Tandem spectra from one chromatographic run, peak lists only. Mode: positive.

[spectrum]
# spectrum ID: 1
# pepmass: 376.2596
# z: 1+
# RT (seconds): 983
Mass	Height
246.249	4
274.306	10
291.358	12
293.314	27
294.313	6
302.339	19
331.372	10
341.418	4
358.417	100
359.422	29

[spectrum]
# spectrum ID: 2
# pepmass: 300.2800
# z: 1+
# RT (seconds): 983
Mass	Height
123.117	3
140.143	100
239.237	20
263.733	40
282.280	5
282.315	42
300.276	87

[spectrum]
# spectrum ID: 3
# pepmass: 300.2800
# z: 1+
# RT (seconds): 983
Mass	Height
140.168	100
141.116	6
244.292	10
263.967	70
283.319	38
292.014	19

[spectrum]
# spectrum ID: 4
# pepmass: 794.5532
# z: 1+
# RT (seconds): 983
Mass	Height
479.313	7
497.323	5
507.307	5
563.369	100
581.380	16
629.418	3
647.427	35
665.437	5

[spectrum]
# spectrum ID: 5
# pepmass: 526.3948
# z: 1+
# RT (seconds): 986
Mass	Height
508.871	11
509.555	100

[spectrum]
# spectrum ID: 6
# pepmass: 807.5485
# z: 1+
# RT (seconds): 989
Mass	Height
563.370	35
581.380	6
591.364	4
647.428	100
665.438	27
675.422	3
731.485	15
749.496	12

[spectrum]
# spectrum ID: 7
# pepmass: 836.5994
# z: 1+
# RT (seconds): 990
Mass	Height
207.998	4
479.313	8
497.321	4
507.306	6
545.360	4
563.370	100
581.380	18
591.365	9
647.428	66
665.437	11
731.489	4

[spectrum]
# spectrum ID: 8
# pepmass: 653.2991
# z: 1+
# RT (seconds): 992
Mass	Height
541.416	19
579.459	10
597.451	100
598.102	5
635.610	4

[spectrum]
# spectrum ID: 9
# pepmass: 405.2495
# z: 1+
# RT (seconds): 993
Mass	Height
219.124	3
291.194	20
303.181	100
321.192	10
375.251	60
405.246	3

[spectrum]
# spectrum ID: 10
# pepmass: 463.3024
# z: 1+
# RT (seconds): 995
Mass	Height
337.343	4
350.410	5
351.405	5
370.844	22
376.428	6
403.496	8
405.346	100
406.353	7
407.395	15
417.491	10
427.479	7
431.494	6
445.454	66
446.320	31

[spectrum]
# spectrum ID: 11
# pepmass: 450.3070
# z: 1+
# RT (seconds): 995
Mass	Height
405.349	100
406.288	3
432.463	13
433.440	9

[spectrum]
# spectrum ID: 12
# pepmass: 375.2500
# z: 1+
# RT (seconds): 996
Mass	Height
217.212	4
259.267	29
274.302	66
275.126	6
291.342	100
292.321	8
301.303	3
317.322	19
318.345	22
319.352	3
330.391	3
331.385	7
357.410	10

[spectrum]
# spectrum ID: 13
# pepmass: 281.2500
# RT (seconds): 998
Mass	Height
121.124	45
135.052	29
137.136	100
139.106	38
141.147	83
155.130	90
161.121	33
165.205	60
179.231	87
183.230	39
193.241	27
206.225	26
207.225	91
246.224	44

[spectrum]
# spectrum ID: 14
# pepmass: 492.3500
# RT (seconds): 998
Mass	Height
111.117	4
140.144	4
281.196	4
303.181	6
362.159	9
363.274	100
364.277	100
379.268	12
380.274	11
393.320	6
394.324	5
417.221	5
418.222	35
474.285	9

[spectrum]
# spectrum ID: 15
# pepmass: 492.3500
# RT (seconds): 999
Mass	Height
363.433	100
364.417	37
379.407	21
380.415	10
393.416	5
394.484	4
405.359	43
418.388	6
436.454	6
447.539	3
474.477	38

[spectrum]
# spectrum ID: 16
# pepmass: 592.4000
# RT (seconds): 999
Mass	Height
103.039	100
104.042	24
105.043	10
121.064	8
133.086	4
147.065	11
165.091	9
166.094	6
233.189	5
234.194	6
235.117	7
277.216	13
278.220	12
279.222	10

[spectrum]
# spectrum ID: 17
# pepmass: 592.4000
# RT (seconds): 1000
Mass	Height
209.238	10
235.266	25
236.215	17
279.331	19
280.267	11
321.393	17
322.395	19
323.372	13
461.475	26
462.453	71
463.431	64
479.561	23
574.625	69
575.586	100

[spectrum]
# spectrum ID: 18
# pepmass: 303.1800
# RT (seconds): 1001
Mass	Height
135.131	13
149.107	8
163.206	14
177.115	7
179.154	6
181.221	11
219.232	44
220.168	24
233.296	16
247.099	48
257.287	30
261.278	9
285.282	100
286.214	6

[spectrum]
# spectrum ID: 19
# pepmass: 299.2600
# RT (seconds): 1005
Mass	Height
171.216	7
189.193	7
199.239	6
201.241	8
225.252	6
227.106	10
239.268	12
243.210	18
257.301	15
264.324	31
267.329	7
271.340	43
281.307	100
282.317	72

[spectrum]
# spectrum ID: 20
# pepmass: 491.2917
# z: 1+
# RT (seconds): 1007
Mass	Height
363.448	12
417.419	24
419.424	3
435.381	20
473.457	100
474.337	3

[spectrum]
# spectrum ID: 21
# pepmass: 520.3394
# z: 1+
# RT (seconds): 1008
Mass	Height
184.130	68
405.414	25
407.485	7
408.490	3
457.477	5
502.532	100
503.502	7

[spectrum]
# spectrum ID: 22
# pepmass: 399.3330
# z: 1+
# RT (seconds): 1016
Mass	Height
199.160	13
299.322	100
325.332	4
343.251	8
380.722	10
382.410	8

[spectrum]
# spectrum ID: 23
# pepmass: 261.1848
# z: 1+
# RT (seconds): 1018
Mass	Height
135.129	37
149.186	52
163.137	84
163.879	7
175.128	15
177.149	100
177.811	9
191.181	40
201.251	7
203.238	12
205.252	54
217.262	13
243.171	78
243.892	14

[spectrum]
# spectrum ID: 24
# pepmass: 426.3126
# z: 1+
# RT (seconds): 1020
Mass	Height
210.231	4
321.371	4
325.171	6
339.340	18
346.661	4
365.798	5
370.419	12
380.177	15
381.409	46
384.470	4
394.413	6
409.472	100
410.499	4
418.007	10

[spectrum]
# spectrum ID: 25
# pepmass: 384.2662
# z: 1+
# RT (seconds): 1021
Mass	Height
103.075	9
283.145	100
339.208	67
366.371	7

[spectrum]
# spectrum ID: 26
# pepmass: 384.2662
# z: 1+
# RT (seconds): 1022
Mass	Height
339.331	100
340.215	4

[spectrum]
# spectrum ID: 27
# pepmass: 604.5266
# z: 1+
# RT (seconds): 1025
Mass	Height
140.143	37
141.147	3
277.216	2
353.265	6
380.276	9
465.391	10
492.401	41
604.528	100

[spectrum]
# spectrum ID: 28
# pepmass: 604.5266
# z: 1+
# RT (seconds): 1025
Mass	Height
353.317	5
380.375	15
465.527	20
491.701	10
492.527	100
493.179	4
587.558	7

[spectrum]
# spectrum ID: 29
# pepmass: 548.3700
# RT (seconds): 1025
Mass	Height
103.039	100
104.042	20
105.043	12
165.091	11
166.095	8
210.119	5
233.190	8
235.117	6
235.199	5
277.216	13
278.219	6
279.224	10
393.298	5
436.305	6

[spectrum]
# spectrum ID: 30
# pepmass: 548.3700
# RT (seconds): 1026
Mass	Height
165.170	8
166.196	5
209.229	6
235.272	20
236.243	14
253.133	5
417.395	39
418.412	100
419.431	44
435.520	16
436.516	19
529.784	8
530.577	73
531.557	67

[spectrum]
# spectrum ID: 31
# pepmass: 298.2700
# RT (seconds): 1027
Mass	Height
164.031	22
172.219	26
179.216	24
183.230	55
207.263	21
211.181	68
242.014	16
265.849	34
271.159	70
282.182	100
283.240	15

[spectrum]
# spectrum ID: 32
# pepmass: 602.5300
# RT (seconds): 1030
Mass	Height
140.147	13
351.372	4
463.499	57
464.418	3
474.498	3
489.535	9
490.540	100
491.252	4
584.651	8
585.541	7
593.831	11

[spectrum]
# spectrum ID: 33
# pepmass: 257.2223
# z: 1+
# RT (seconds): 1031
Mass	Height
112.108	16
114.130	5
144.172	100
154.182	10
155.196	11
170.170	82
187.158	8
201.088	10
229.199	3
239.289	25

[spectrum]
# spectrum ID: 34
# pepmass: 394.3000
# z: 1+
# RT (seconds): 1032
Mass	Height
205.202	100
375.448	3
376.435	9
377.405	21

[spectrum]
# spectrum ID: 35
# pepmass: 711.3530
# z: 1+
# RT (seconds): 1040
Mass	Height
581.600	33
582.645	19
598.686	27
599.686	34
623.652	19
626.354	16
650.747	23
651.694	30
652.676	19
653.600	36
679.579	27
692.644	31
693.634	100
694.541	61

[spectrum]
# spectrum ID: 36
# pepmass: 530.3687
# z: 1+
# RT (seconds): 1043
Mass	Height
209.217	10
235.156	9
335.347	9
336.410	12
359.425	11
373.343	87
403.427	10
404.467	16
471.454	18
472.476	11
484.397	6
485.521	100
512.564	27
513.557	13

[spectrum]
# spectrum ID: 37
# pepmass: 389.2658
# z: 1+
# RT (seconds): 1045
Mass	Height
123.080	10
149.060	3
232.119	100

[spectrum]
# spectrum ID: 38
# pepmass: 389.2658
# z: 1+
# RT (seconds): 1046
Mass	Height
123.097	7
232.211	100
232.984	8
333.322	15
343.424	5
353.417	4
371.447	46
372.447	4

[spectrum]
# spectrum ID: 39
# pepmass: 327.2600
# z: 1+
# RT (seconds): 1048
Mass	Height
151.136	7
169.177	100
169.814	15
267.332	4

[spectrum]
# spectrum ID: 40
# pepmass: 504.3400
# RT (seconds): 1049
Mass	Height
103.039	100
104.042	23
105.043	17
108.044	11
121.065	9
165.091	10
166.094	9
167.097	7
234.193	6
237.121	6
277.218	6
374.189	7
375.190	11
445.232	13

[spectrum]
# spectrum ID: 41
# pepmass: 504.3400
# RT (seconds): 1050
Mass	Height
209.218	5
210.190	4
235.221	5
236.209	4
278.342	3
322.362	5
373.339	41
374.342	100
375.319	40
376.090	4
486.515	37
487.501	27

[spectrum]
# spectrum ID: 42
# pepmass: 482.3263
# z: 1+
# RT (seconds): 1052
Mass	Height
104.136	6
184.133	20
419.516	5
437.525	7
463.471	5
464.466	100
465.429	26

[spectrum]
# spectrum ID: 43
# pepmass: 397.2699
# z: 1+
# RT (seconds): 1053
Mass	Height
149.107	15
219.175	6
231.248	36
271.227	22
275.216	38
323.322	9
337.326	19
341.303	37
352.414	6
355.362	6
361.389	12
378.436	19
379.375	100
380.418	8

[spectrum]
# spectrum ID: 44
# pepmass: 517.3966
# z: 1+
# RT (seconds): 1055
Mass	Height
363.274	10
364.282	4
388.282	7
431.337	100
444.344	4
461.335	10
487.399	11
517.397	87

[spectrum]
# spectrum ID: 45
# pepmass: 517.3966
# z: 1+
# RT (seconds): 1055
Mass	Height
360.439	9
363.448	17
388.452	6
430.660	19
461.534	100
488.534	9
499.581	25
500.584	7

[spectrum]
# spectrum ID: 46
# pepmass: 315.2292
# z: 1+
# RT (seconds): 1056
Mass	Height
135.166	91
149.054	100
153.183	24
189.206	37
191.242	54
195.217	61
213.262	29
218.129	23
234.170	31
239.253	26
242.201	19
253.079	36

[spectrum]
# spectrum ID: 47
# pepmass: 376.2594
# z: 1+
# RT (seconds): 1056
Mass	Height
302.326	14
320.362	10
331.349	11
334.169	5
340.393	6
358.380	100
359.333	19

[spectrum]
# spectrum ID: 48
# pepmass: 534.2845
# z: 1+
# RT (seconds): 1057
Mass	Height
105.070	100
111.044	3
119.049	14
121.065	4
195.002	5
249.112	26
390.333	4
431.372	5

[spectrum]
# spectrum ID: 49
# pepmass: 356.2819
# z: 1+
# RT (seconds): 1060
Mass	Height
172.223	13
173.024	3
207.204	4
227.247	9
245.273	6
271.155	10
286.354	4
299.290	16
300.316	34
314.367	4
327.335	20
339.404	100
341.417	88

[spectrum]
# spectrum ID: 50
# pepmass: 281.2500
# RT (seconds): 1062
Mass	Height
121.100	36
137.104	61
141.169	47
149.175	48
151.163	100
153.181	56
169.188	64
175.220	48
197.239	56
206.200	47
207.253	83
211.186	34
224.263	65
225.232	79

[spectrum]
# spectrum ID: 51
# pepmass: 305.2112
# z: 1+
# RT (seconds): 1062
Mass	Height
123.106	6
149.180	3
179.205	3
183.182	25
247.311	5
287.320	100
288.188	4

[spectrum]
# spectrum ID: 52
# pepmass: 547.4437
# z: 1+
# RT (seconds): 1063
Mass	Height
349.259	45
393.321	10
434.372	3
435.319	21
444.381	4
461.383	92
547.444	100

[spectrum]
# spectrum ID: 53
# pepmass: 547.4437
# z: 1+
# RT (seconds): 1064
Mass	Height
349.384	25
394.460	3
435.459	42
460.750	4
461.540	100
462.272	4
517.588	4
529.582	5
530.554	10

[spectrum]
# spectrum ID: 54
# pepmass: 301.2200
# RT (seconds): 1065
Mass	Height
149.102	83
161.169	31
161.922	17
175.200	23
203.235	24
217.210	87
231.294	50
239.281	15
245.953	20
259.327	51
264.193	100
265.317	26
284.356	27
292.342	38

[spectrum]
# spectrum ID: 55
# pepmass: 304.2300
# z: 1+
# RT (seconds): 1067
Mass	Height
246.185	3
286.217	78
304.227	100

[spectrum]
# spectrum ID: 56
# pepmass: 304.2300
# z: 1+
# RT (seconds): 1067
Mass	Height
286.346	100
287.157	4

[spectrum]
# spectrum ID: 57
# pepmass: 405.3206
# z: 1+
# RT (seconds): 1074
Mass	Height
252.171	62
279.304	78
293.330	21
303.342	100
304.302	29
305.256	22
307.358	16
334.410	35
345.415	36
349.383	58
369.311	39
375.338	33
386.431	30
389.475	49

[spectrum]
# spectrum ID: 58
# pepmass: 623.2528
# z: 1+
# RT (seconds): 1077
Mass	Height
175.112	14
255.078	14
313.120	9
337.023	4
369.183	12
393.086	30
435.096	5
449.149	15
511.127	5
525.180	15
567.190	100
581.242	9
623.252	44

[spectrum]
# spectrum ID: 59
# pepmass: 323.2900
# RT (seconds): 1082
Mass	Height
109.069	3
123.121	13
135.099	3
149.173	6
191.241	7
201.254	11
210.209	16
211.169	5
279.327	4
294.160	4
305.371	100
306.023	7

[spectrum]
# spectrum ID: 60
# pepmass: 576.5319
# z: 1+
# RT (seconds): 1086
Mass	Height
140.143	27
325.271	3
352.282	5
437.396	9
464.407	29
576.533	100

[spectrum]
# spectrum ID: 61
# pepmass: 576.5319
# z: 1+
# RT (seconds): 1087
Mass	Height
325.402	32
352.434	100
430.294	28
438.486	12
465.466	57
513.625	12
518.513	13
519.530	10
530.563	9
531.520	19
541.285	11
557.810	12
558.619	40
559.589	31

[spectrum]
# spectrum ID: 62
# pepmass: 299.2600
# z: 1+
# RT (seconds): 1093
Mass	Height
149.091	6
165.174	4
169.220	12
183.212	8
199.222	11
201.239	7
215.235	16
225.272	6
229.237	11
241.286	10
243.286	15
253.299	14
257.172	14
281.294	100

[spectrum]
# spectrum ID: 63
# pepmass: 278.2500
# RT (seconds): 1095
Mass	Height
81.076	3
141.159	67
141.993	6
166.133	23
167.180	3
203.135	3
260.309	100

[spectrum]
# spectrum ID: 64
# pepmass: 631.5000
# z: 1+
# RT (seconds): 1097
Mass	Height
140.143	6
141.146	1
365.253	2
433.315	10
459.368	2
463.314	1
477.378	15
519.375	16
545.440	17
558.446	2
559.457	2
575.437	1
616.478	2
631.500	100

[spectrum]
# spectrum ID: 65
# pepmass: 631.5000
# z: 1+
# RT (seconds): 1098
Mass	Height
433.484	28
477.560	22
519.571	100
520.175	5
545.612	85
546.321	4
558.641	7
559.668	4
575.634	5
601.695	4
613.681	4
616.670	7

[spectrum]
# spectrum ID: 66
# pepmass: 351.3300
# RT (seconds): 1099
Mass	Height
109.123	7
149.163	4
151.170	12
191.219	12
193.177	4
209.223	3
295.239	8
305.301	3
315.369	15
333.405	100

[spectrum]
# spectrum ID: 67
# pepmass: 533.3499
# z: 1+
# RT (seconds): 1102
Mass	Height
195.138	18
420.513	10
421.492	16
441.233	14
472.524	7
473.392	18
475.477	17
477.473	11
488.500	27
497.485	12
514.548	11
515.493	100
516.489	14
524.948	7

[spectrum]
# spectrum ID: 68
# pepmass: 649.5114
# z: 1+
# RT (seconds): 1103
Mass	Height
403.424	5
433.431	13
515.591	20
519.543	17
536.605	11
537.560	79
545.600	24
546.611	17
563.553	10
601.710	13
602.702	10
616.773	9
631.676	100
632.654	37

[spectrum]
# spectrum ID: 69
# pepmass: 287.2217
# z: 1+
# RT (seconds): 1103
Mass	Height
137.150	12
151.195	10
159.164	4
177.160	36
181.155	6
187.227	11
201.217	5
202.211	9
231.254	100
232.006	18
243.275	23
246.217	7
251.041	6
258.736	13

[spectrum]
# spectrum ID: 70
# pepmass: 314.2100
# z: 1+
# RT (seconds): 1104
Mass	Height
100.092	29
100.856	12
135.152	7
156.167	100
174.023	6
192.236	10
205.252	7
214.197	8
239.047	10
240.283	24
257.322	23
262.309	6
269.330	6
297.359	90

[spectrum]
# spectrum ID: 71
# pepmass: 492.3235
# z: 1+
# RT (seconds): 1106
Mass	Height
381.420	15
391.391	6
393.155	33
393.885	10
433.484	9
437.136	5
447.516	4
448.524	5
474.663	6
475.567	50
476.485	100
477.113	7
484.522	5

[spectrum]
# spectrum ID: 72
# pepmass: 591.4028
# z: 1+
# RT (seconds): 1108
Mass	Height
140.143	100
295.259	5
341.265	6
351.321	5
368.274	4
407.385	27
432.382	5
437.396	15
445.400	8
453.391	49
480.401	59
488.449	6
503.466	5
574.517	9

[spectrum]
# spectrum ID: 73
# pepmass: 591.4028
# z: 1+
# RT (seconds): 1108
Mass	Height
368.360	7
377.388	3
407.463	12
437.516	9
453.537	23
462.565	5
480.575	100
532.697	3
533.629	8
534.491	52
545.664	4
574.683	16
575.617	7
583.999	4

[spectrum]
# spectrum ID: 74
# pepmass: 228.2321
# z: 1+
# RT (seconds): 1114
Mass	Height
89.110	10
100.106	3
123.028	4
128.166	19
144.065	13
150.113	6
167.219	17
171.981	4
176.069	14
186.963	5
201.253	5
211.268	100
212.204	4
226.247	9

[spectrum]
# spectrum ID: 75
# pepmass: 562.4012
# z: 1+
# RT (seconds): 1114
Mass	Height
123.117	4
140.143	6
216.122	5
296.218	10
408.345	4
450.342	100

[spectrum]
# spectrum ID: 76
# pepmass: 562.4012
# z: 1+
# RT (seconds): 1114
Mass	Height
432.740	3
449.531	4
450.442	100
451.166	3
476.560	3
496.178	4
499.525	4
504.515	5
505.672	6
517.484	4
543.589	4
544.530	25
545.463	8

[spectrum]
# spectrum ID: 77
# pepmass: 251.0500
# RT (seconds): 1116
Mass	Height
123.151	13
135.130	4
152.168	5
153.153	6
162.161	5
165.217	8
175.227	10
176.188	5
194.239	19
205.257	11
215.221	6
232.258	17
233.278	100
234.257	7

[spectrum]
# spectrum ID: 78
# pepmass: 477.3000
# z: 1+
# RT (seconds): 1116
Mass	Height
364.328	7
365.312	10
419.480	9
420.407	43
421.367	100
459.511	12

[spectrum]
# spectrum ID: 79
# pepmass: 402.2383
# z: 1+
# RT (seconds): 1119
Mass	Height
189.229	5
318.350	100
325.255	6
340.287	6
346.346	8
356.424	10
367.419	9
370.668	6
385.415	32

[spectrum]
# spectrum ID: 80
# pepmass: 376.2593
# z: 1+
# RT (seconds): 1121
Mass	Height
291.315	16
292.365	24
293.324	30
294.120	4
302.324	15
305.347	5
318.393	8
319.378	5
331.382	8
358.420	100
359.342	20

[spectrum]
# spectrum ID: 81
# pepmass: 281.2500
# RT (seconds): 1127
Mass	Height
123.150	5
125.166	3
151.191	4
165.197	5
167.174	4
169.172	8
179.184	7
180.234	4
207.204	7
223.215	7
245.308	32
253.321	4
263.309	100
264.314	6

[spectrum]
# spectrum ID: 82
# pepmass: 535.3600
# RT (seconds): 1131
Mass	Height
95.086	37
105.070	37
123.117	55
135.082	48
140.144	69
184.073	72
209.894	37
238.821	34
275.985	39
417.862	60
420.189	38
437.083	73
493.151	100
497.339	43

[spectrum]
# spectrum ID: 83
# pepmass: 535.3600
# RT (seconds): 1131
Mass	Height
422.429	8
423.433	7
472.519	4
475.394	100
476.400	17
477.539	7
479.419	11
490.475	5
493.395	4
503.499	3
516.554	7
517.597	29
518.552	5
526.695	3

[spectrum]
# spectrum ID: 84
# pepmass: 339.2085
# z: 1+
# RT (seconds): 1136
Mass	Height
149.122	8
165.216	3
217.219	9
255.269	5
269.335	5
271.292	4
293.363	11
321.367	100
322.371	8

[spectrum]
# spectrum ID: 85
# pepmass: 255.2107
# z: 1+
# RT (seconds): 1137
Mass	Height
121.144	3
123.161	6
149.137	6
157.172	21
163.213	4
171.197	23
195.245	58
196.135	4
199.215	100
199.892	17
237.274	92
238.194	14

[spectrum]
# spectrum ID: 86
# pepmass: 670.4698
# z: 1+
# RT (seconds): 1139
Mass	Height
195.074	30
196.175	37
557.708	5
558.509	11
589.624	5
594.869	5
607.655	9
610.695	7
614.532	10
622.585	8
625.579	8
635.586	6
652.746	36
653.555	100

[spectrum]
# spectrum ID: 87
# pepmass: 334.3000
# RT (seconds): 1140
Mass	Height
109.145	4
113.146	38
123.045	4
131.116	100
137.151	3
149.104	4
211.210	6
212.269	8
306.340	3
316.368	33
317.385	7

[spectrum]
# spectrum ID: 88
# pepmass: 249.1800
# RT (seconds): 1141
Mass	Height
109.132	20
123.155	20
132.131	20
135.088	7
137.179	12
147.146	5
165.199	38
175.187	10
179.198	28
191.105	15
207.220	6
221.150	8
231.256	100
231.979	14

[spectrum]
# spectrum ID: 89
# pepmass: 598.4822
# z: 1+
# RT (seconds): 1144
Mass	Height
486.451	15
517.543	20
535.449	40
538.487	20
540.736	19
541.465	23
542.336	38
543.316	33
553.495	40
557.569	14
563.488	17
566.785	15
580.608	69
581.561	100

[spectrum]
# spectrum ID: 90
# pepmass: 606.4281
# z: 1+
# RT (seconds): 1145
Mass	Height
462.388	12
465.459	25
466.511	16
492.556	14
493.494	100
494.502	84
547.594	11
548.538	18
561.597	16
574.647	12
587.713	11
588.607	59
589.580	66
597.456	13

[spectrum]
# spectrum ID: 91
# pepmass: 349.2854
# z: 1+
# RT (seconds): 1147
Mass	Height
123.099	17
137.163	7
191.210	14
219.255	7
233.226	11
237.283	10
261.286	6
277.335	7
285.300	6
292.174	6
293.284	17
307.336	8
331.372	100
332.222	8

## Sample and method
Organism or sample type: Homo sapiens
Mass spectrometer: LTQ Orbitrap Velos
This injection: method: lipidomics LC-MS/MS positive mode, HSS T3 column, LTQ Orbitrap Velos; treatment: icMERS-CoV infection; material: primary human airway epithelial cells; time: 48 h
Title: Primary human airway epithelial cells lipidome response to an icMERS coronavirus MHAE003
